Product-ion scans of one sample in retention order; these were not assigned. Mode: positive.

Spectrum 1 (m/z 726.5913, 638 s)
117.0903 152
157.1197 104
175.1340 77
186.1243 202
199.1682 84
331.2066 81
371.2456 89
380.2414 86
389.2512 149
409.7668 113
438.2889 141
438.7838 103
447.2902 256
467.8112 151
496.3262 193
496.8250 83
505.3351 101
525.3554 113
541.3943 75
554.8792 83
563.3774 134
564.3758 114
621.4114 177
679.4645 217
723.5521 104
724.5028 91
724.5723 180
726.5931 999

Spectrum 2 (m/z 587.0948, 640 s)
117.0902 305
153.1269 193
175.1310 475
215.1450 211
233.1737 266
259.1676 176
299.1616 168
301.1394 201
301.1669 270
313.1945 358
319.1853 236
329.2018 193
337.1012 190
371.2440 242
380.2508 162
389.2488 268
397.3398 211
411.3587 999
412.3607 398
445.2720 263
447.2959 466
467.3040 176
487.3186 209
505.3340 239
506.3347 175
563.3736 275
564.3809 395
585.4520 656

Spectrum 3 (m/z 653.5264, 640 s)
121.1016 44
337.1015 999
338.1068 200
650.5626 77
651.5030 75
651.5529 64
653.5279 331

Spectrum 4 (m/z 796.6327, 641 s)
97.1016 71
109.0990 155
122.0571 79
127.0790 80
160.1009 106
163.1474 138
173.1356 94
177.0924 105
184.0744 82
262.1118 67
271.2035 87
279.2223 69
291.2145 72
309.2810 167
311.2636 64
311.2973 102
324.1897 82
365.1453 81
371.2153 82
429.2864 63
451.3453 71
629.4443 75
659.4734 68
681.5038 104
728.4746 73
793.5723 164
794.5638 156
796.6374 999

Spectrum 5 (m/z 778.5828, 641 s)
117.0903 865
157.1230 464
175.0954 171
175.1318 867
215.1422 325
233.1749 999
234.1725 175
235.1656 239
273.2046 240
283.1730 273
291.2161 370
302.2072 280
337.1021 219
355.0695 176
372.0974 227
447.2954 292
465.3454 166
487.3224 249
496.3283 156
500.3727 294
505.3419 331
523.3789 175
554.8705 221
563.3798 230
621.4111 190
679.4576 489
737.5027 401
776.5565 204

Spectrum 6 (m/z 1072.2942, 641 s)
117.0881 643
157.1212 457
159.1382 577
175.1029 266
175.1306 545
233.1710 268
263.1981 244
264.1772 387
273.1816 335
291.2140 373
300.2433 246
309.2306 252
351.2427 320
389.2688 314
407.2992 335
416.3087 270
447.2886 246
535.3970 258
563.3818 308
616.4643 330
679.4495 282
737.4911 236
767.0456 260
795.5423 365
853.5787 264
969.6722 254
983.5377 250
1072.3024 999

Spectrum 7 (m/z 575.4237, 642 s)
109.1039 96
119.0847 68
135.1213 87
146.9801 77
163.1522 122
185.1472 119
195.1216 70
231.1315 75
255.2125 88
255.2440 94
261.1163 81
292.1596 66
301.2086 68
305.1678 125
317.2073 74
319.1861 999
320.1923 269
321.1920 165
337.1031 105
344.2303 92
365.1350 162
414.3834 95
418.3271 69
444.3159 94
557.4249 69
573.4023 174
573.4869 117
575.4313 624

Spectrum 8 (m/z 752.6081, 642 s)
95.0856 70
107.0888 74
123.0775 66
151.1184 90
164.0084 119
167.1049 67
187.1483 81
195.1350 84
201.1600 72
247.2073 74
268.1638 70
309.2828 132
311.2946 209
313.3020 83
337.1083 104
365.2112 70
369.2239 74
401.2319 79
411.3575 76
413.2581 71
421.3187 67
425.3317 69
519.3896 118
549.4266 130
749.5410 92
749.5980 213
750.5081 262
752.6068 999

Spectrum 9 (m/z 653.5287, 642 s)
337.1032 999
338.1088 202
339.1039 61
345.2378 48
361.2332 43
651.5250 123
653.5316 354

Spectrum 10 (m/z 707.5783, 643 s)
85.1097 53
111.0788 64
115.0752 82
133.1031 52
175.1430 55
195.1371 47
217.1547 76
227.1958 48
240.1503 54
279.1595 54
283.1776 54
301.0617 52
310.2836 60
311.2940 416
312.2982 72
321.2352 51
351.2919 54
365.1357 944
366.1389 244
383.2996 53
391.2553 55
407.1806 57
421.2905 65
525.3549 50
704.6064 48
705.5187 212
705.5604 178
707.5773 999

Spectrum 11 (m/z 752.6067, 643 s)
99.0405 51
163.1493 46
255.1566 46
263.1748 44
271.2584 50
293.1866 44
307.1892 48
309.2032 54
309.2733 67
310.2780 97
311.2938 107
312.2959 98
333.2006 43
351.2095 47
409.4019 43
416.3335 48
429.2206 43
439.3185 44
615.4831 54
686.6646 52
692.5566 56
748.5878 51
749.4194 45
749.5091 77
749.5854 214
750.4999 87
750.5598 123
752.6085 999

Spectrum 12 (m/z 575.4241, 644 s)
90.9747 86
113.0579 85
120.0731 76
139.1104 84
145.0961 95
185.1608 77
229.1554 94
255.2325 94
269.2424 118
277.1458 126
289.1396 78
291.1585 113
292.1703 163
295.1793 84
316.1539 133
317.1642 114
319.1874 999
320.1851 196
321.1893 85
337.1050 219
338.1078 109
365.1321 246
449.3390 79
487.3733 80
573.1782 104
573.4075 294
573.4749 109
575.4221 519

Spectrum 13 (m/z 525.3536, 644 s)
105.0670 94
113.0615 97
125.0478 61
133.1036 58
139.1040 84
143.0494 40
145.0478 47
150.1338 50
169.0787 60
175.1080 69
180.1011 105
195.1376 42
209.1169 60
233.1629 71
243.0933 58
244.1412 48
269.1639 74
283.2665 60
294.2857 42
327.2573 41
357.2726 43
365.2875 40
381.2791 52
389.4171 50
390.3656 48
522.5862 96
523.6038 55
525.3528 999

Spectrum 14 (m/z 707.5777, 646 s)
117.0904 88
149.0998 53
171.0712 47
177.1146 47
195.1161 46
207.0925 50
233.1729 49
284.2707 72
293.2476 46
309.2725 51
310.2764 85
311.2904 377
312.2981 49
323.2885 46
337.1074 56
361.2231 49
365.1354 960
366.1418 425
367.1432 68
499.3641 51
505.3368 66
633.4158 49
704.4886 48
704.5309 95
705.4835 153
705.5249 150
705.7093 48
707.5777 999

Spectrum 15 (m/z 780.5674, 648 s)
115.0758 539
117.0900 461
157.1231 568
175.1317 913
215.1434 224
215.1610 254
224.1667 372
233.1757 999
244.1644 348
273.1829 461
291.2130 673
349.2560 216
380.2396 191
389.2494 300
407.2952 227
447.2919 360
465.3426 270
467.3056 290
496.3276 189
505.3353 457
563.3719 414
621.4193 311
622.4263 190
679.4626 278
680.4639 231
737.5071 262
778.5699 290
778.6350 251

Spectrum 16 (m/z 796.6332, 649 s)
99.0437 38
133.0885 34
133.9800 32
137.0939 32
139.0761 35
153.0903 30
173.1290 50
179.1126 29
195.0600 32
221.1392 35
261.1117 28
275.1654 28
280.2299 31
310.2860 76
311.2891 57
312.3026 42
314.2784 44
327.1916 30
347.3044 30
380.3081 28
430.9102 36
457.2865 32
792.7042 55
793.5670 94
793.6741 64
794.4575 53
794.6412 57
796.6341 999

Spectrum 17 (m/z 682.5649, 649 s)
153.0904 51
199.1718 61
205.0792 43
243.0959 53
267.1187 48
284.2700 77
337.1031 354
338.1104 183
339.1026 54
363.2499 52
365.1334 937
366.1379 517
367.1378 60
369.2363 47
371.2704 46
381.2715 62
399.2124 55
401.2292 193
402.2367 44
403.2525 50
429.2704 44
615.4560 48
679.4999 76
679.5492 182
680.4408 47
680.5191 44
680.5594 58
682.5629 999

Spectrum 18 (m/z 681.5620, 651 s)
199.1676 49
283.2641 35
284.2604 35
337.1031 291
338.1071 72
365.1351 633
366.1378 209
367.1397 45
678.5422 40
679.4937 48
679.5460 100
681.5632 999

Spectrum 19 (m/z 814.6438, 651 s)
117.0916 379
157.1240 101
175.1304 294
233.1764 154
243.2100 139
261.2269 134
283.2631 135
284.2631 229
314.2662 101
337.1002 231
338.1083 178
389.2440 124
429.2903 116
447.2843 126
499.3615 115
500.3708 172
501.3829 142
533.4211 108
563.3891 137
564.4081 114
622.4231 114
634.5757 602
652.6003 263
653.5861 248
811.5524 191
811.6214 703
812.6198 500
814.6451 999

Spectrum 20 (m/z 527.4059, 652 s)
81.0706 58
109.0653 77
111.0718 43
133.0977 42
137.0929 47
159.1145 65
160.1150 74
191.0736 56
193.1583 44
241.1196 73
243.1348 999
244.1353 103
245.1442 42
273.1449 61
451.3989 48
525.4061 67
525.4330 88
527.4042 697

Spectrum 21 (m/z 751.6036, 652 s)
111.0770 16
127.0709 17
151.1109 22
164.0844 16
175.1300 25
184.0015 16
234.1761 16
257.1493 17
283.2598 21
284.2751 19
307.1881 18
309.2778 155
310.2807 73
311.2947 270
353.2312 15
361.2504 30
403.2845 25
411.2880 21
465.3289 41
466.3425 19
521.4045 17
747.5351 16
748.5298 19
748.5834 24
748.6414 18
749.5661 49
749.5859 50
751.6051 999

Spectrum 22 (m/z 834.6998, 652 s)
90.9790 44
117.0887 48
183.2056 77
185.1345 42
309.2779 999
310.2810 196
353.1852 44
353.2971 72
371.2220 48
505.3318 43
764.5605 722
765.5733 249
766.5482 83
831.6008 52
831.6885 56
832.5914 69
834.6978 312

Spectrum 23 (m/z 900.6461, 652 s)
117.0892 749
157.1236 333
175.1333 653
186.1246 383
215.1481 207
233.1745 587
244.1692 198
262.1933 202
273.1827 325
291.2160 294
302.2076 230
407.2943 191
447.2910 177
505.3272 205
563.3727 307
621.4135 274
679.4540 372
737.4940 181
764.5613 472
765.5607 590
766.6094 190
896.7339 204
897.6683 356
897.7448 485
898.6696 351
898.7385 260
899.1394 179
900.6533 999

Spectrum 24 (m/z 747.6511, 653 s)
263.2556 41
309.2772 999
310.2801 225
311.2904 141
747.6480 54

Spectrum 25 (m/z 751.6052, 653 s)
93.0432 18
135.1144 33
158.9545 18
161.1335 17
177.1095 19
207.1348 28
255.2038 18
277.1413 20
283.2576 19
291.1952 23
307.1982 18
308.2631 20
309.2752 85
310.2805 96
311.2933 121
312.3008 67
313.2702 19
331.1956 25
423.3571 28
444.2662 21
473.2974 19
573.4838 18
603.4679 22
748.5184 28
748.6058 24
749.5721 57
749.6071 71
751.6027 999

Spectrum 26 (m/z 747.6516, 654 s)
262.2508 77
309.2767 999
310.2821 220
311.2895 155
312.2997 50
745.5118 47
745.5778 53

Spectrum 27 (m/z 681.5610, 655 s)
147.1159 29
151.1085 24
283.2591 42
284.2644 69
285.2664 27
337.1039 214
338.1050 76
365.1340 597
366.1372 145
399.2169 46
401.2312 28
643.4343 36
679.4613 28
679.5447 105
681.5605 999

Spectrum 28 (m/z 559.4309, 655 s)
261.1447 60
275.1613 999
276.1658 193
277.1679 82
303.1895 86
497.3967 43
557.4172 44

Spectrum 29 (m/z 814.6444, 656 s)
87.0427 151
99.0864 97
109.0635 99
119.0838 150
157.1206 147
173.1167 115
175.1315 181
184.0796 92
214.1350 97
242.2789 96
261.2205 98
276.2258 169
277.2158 107
284.2699 98
320.1686 89
337.1052 161
338.1050 107
373.2677 99
452.2492 97
499.3779 138
519.3318 97
541.3885 91
634.5718 335
635.5733 98
652.5956 170
811.6357 654
812.6136 446
814.6428 999

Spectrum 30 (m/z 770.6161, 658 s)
108.0568 49
109.1013 51
133.1256 58
175.1476 59
184.0696 56
185.0820 54
227.1253 49
249.1433 50
277.1756 62
283.2373 54
283.2626 69
284.2621 64
309.2736 57
357.2103 49
373.2109 57
423.3546 51
427.2927 66
443.2777 65
483.3679 72
484.2696 59
487.3486 74
505.3459 82
551.4099 49
766.5555 138
767.5934 629
768.5527 97
768.6075 475
770.6146 999

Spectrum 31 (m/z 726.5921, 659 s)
117.0905 82
157.1206 48
175.1332 64
186.1234 41
233.1760 49
283.2638 48
331.2108 66
351.2223 68
371.2345 43
389.2489 181
409.2655 87
409.7625 62
438.2850 190
438.7860 61
447.2968 103
467.3057 146
467.8109 78
496.3230 81
496.8310 58
505.3388 73
525.3423 47
563.3778 85
621.4148 100
679.4607 52
680.4609 64
723.5753 130
724.5772 137
726.5921 999

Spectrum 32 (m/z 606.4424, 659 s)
117.0900 185
151.1111 101
175.1284 162
186.1254 163
215.1442 131
233.1748 350
244.1691 95
273.1862 178
281.2476 95
291.2136 254
319.1869 726
320.1911 205
342.2199 105
365.1364 120
371.2428 99
380.2355 167
387.2309 133
389.2480 379
409.2705 135
438.2892 157
447.2951 583
503.3123 120
505.3309 355
506.3311 130
563.3746 294
564.3796 119
603.4610 999
604.4623 748

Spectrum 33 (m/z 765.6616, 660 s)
283.2615 999
284.2657 243
307.2632 128
763.5880 54
765.6583 98

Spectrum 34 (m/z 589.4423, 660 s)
217.1163 41
283.2610 50
303.2017 56
305.1703 999
306.1819 114
587.4275 80
587.4686 54
587.5478 64
589.4443 382

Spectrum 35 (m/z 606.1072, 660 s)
108.0870 139
115.0752 125
117.0902 398
129.0564 81
157.1227 229
175.1325 129
210.1103 104
211.0975 157
215.1629 110
233.1757 265
247.8326 94
291.2115 84
313.1956 89
319.1855 556
320.1915 216
331.2118 114
389.2472 242
409.2695 101
438.2845 103
447.2910 399
467.8084 88
503.3096 104
505.3349 393
561.3674 96
563.3738 145
564.3831 124
603.4586 999
604.4657 371

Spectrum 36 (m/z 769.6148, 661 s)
95.0872 29
127.0872 28
137.0959 34
145.1064 29
151.1096 43
165.1649 52
175.1108 41
177.1139 65
234.1141 28
283.2619 250
284.2651 139
285.2680 25
297.2529 27
319.2674 34
368.2865 26
377.3153 29
437.3419 32
498.3478 32
701.4758 32
765.5691 164
765.6652 43
766.4877 35
766.5851 178
766.6639 50
767.5997 625
769.6148 999

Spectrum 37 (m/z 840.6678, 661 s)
135.0800 63
177.1066 47
179.1385 48
199.1754 43
227.2002 999
228.2019 173
233.1721 46
309.2745 84
311.2849 43
315.2899 53
319.2199 54
439.3481 42
527.3991 41
529.4117 56
735.1492 46
737.4959 68
796.6082 42
836.6276 56
837.5315 52
837.5862 53
837.6221 69
838.6836 76
840.6643 640

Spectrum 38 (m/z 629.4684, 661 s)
109.1030 67
110.1113 64
111.0779 73
121.1017 103
135.1138 64
137.1341 81
141.0912 63
158.9599 61
233.0752 867
234.0783 247
283.2632 999
284.2655 85
285.1788 63
309.2873 107
317.1652 93
318.1765 62
319.1866 177
321.2469 61
343.1830 191
343.2461 69
345.2037 233
347.2208 237
349.2008 72
377.1848 66
425.3771 64
609.7581 69
627.4507 147
627.5174 82

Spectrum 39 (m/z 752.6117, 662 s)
87.0458 41
93.0724 32
125.1392 33
157.1618 35
158.9675 33
169.0309 35
203.1805 33
227.1973 304
267.1647 32
309.2705 91
310.2738 42
311.2941 195
312.3025 59
365.1349 42
425.2650 58
453.2956 36
465.3325 49
465.3613 40
466.3316 42
467.3350 53
683.4976 52
726.1367 39
748.5001 34
749.5147 99
749.5413 110
749.5994 43
750.5791 62
752.6064 999

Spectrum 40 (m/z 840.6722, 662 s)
165.1211 67
175.1317 117
176.1400 65
201.0952 55
203.0239 61
205.1922 56
215.1685 80
227.1996 999
228.2025 114
235.1666 78
247.1282 57
255.2139 61
271.2258 63
283.2729 57
309.2751 86
311.2766 100
327.1997 68
389.2649 63
429.2966 68
487.3289 63
563.3727 58
724.4947 59
822.5732 64
836.5950 72
836.7018 72
837.6195 295
838.6416 111
840.6676 644

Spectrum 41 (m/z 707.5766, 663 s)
111.0779 18
163.1474 18
173.1270 19
185.1152 19
203.1431 20
227.1995 54
261.1107 21
291.2266 18
309.2784 78
310.2766 79
311.2577 21
311.2923 234
323.2713 19
337.0971 25
365.1343 377
366.1345 95
367.1345 19
395.2578 23
395.3626 24
397.3033 21
425.2892 18
427.2159 33
521.3739 26
583.3940 18
649.4792 27
704.5787 19
705.5012 49
707.5800 999

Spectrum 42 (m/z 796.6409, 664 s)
177.1076 46
226.9492 41
227.1985 999
228.2060 174
265.2508 42
310.2819 128
311.2920 121
337.1028 87
483.3788 60
793.5432 79
793.6363 61
796.6395 783

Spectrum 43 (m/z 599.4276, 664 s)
123.0797 57
147.1162 64
149.0957 47
151.1093 185
157.1255 49
179.0839 49
205.0829 79
261.1799 91
279.1873 93
309.2840 51
313.1457 51
315.1515 124
317.1698 235
317.2041 108
318.1790 45
319.1862 690
343.2267 73
343.2626 45
365.1352 206
397.3803 118
411.3609 130
412.3618 46
443.3474 999
444.3529 328
447.2864 82
485.3615 142
486.3601 46
597.4529 104

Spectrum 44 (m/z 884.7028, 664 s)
117.0897 164
118.0925 67
127.1447 126
175.1315 136
193.1169 71
227.1997 999
228.2016 164
233.1678 86
258.1606 61
262.1747 65
271.2569 62
283.2621 140
309.2285 89
311.2931 73
337.1005 87
403.2736 83
416.2440 70
417.2507 65
447.2911 104
451.2301 65
501.2715 70
545.4106 102
737.5080 102
738.5074 62
765.5065 61
881.6747 227
882.6749 123
884.7033 546

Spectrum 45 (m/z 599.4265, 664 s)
107.0836 50
123.0795 63
151.1107 256
179.1048 57
201.0866 93
205.0824 53
225.1634 63
244.1770 40
297.2777 44
313.1429 41
315.1662 69
317.1715 128
318.1717 80
319.1859 999
329.2004 46
343.2230 64
411.3603 84
412.3604 55
443.3485 827
444.3535 127
445.3530 70
485.3610 150
486.3570 48
597.4577 48

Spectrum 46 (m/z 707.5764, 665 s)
95.0811 14
109.1009 17
127.1488 23
133.0894 23
149.0966 15
227.1999 114
228.2024 40
243.0968 14
243.1299 15
267.2161 17
283.1815 17
283.2647 24
301.0531 15
309.2782 99
310.2805 58
311.2932 129
312.2963 79
365.1343 346
366.1382 112
395.2492 16
703.5753 18
704.5016 16
704.5584 29
705.4711 20
705.5177 38
707.5752 999

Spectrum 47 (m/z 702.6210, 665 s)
309.2762 999
310.2796 168
311.2921 176
699.5543 52

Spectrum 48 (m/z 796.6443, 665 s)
119.0513 42
135.0836 46
189.1124 40
195.1491 46
221.1908 50
227.1987 999
228.2079 125
283.2624 44
309.2809 99
310.2792 87
311.1958 44
311.2930 160
312.2987 76
337.1012 55
357.1996 41
428.2677 45
472.3171 43
517.3022 51
793.5909 112
796.6385 483

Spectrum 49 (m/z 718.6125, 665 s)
133.0859 46
175.1334 50
233.1735 44
283.2610 999
284.2615 108
307.2620 136
323.2547 62
505.3327 65

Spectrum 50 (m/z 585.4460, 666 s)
111.0805 40
125.0950 43
233.1100 52
259.0338 50
273.1619 45
275.1621 63
283.2529 63
299.1721 81
300.1577 65
301.1765 999
301.2133 111
302.1789 163
303.1853 129
305.1727 82
329.2007 72
333.1975 49
337.1091 58
583.4576 98
585.4452 275

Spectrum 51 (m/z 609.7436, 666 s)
115.0733 157
117.0889 193
169.1205 120
175.1321 328
186.1232 186
211.0890 175
227.2073 137
233.1708 310
273.1852 135
277.1837 121
295.1889 214
313.1947 168
327.1850 121
331.2100 220
342.7162 130
351.2222 150
371.2336 232
389.2491 511
438.7889 134
447.2906 494
448.2924 201
487.3191 189
505.3319 431
563.3701 268
564.3773 133
607.4675 357
607.5138 265
609.7443 999

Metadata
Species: Homo sapiens
Mass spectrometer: maXis
Study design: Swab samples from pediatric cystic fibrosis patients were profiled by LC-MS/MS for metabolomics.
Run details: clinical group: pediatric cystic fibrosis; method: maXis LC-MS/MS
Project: Pediatric CF samples
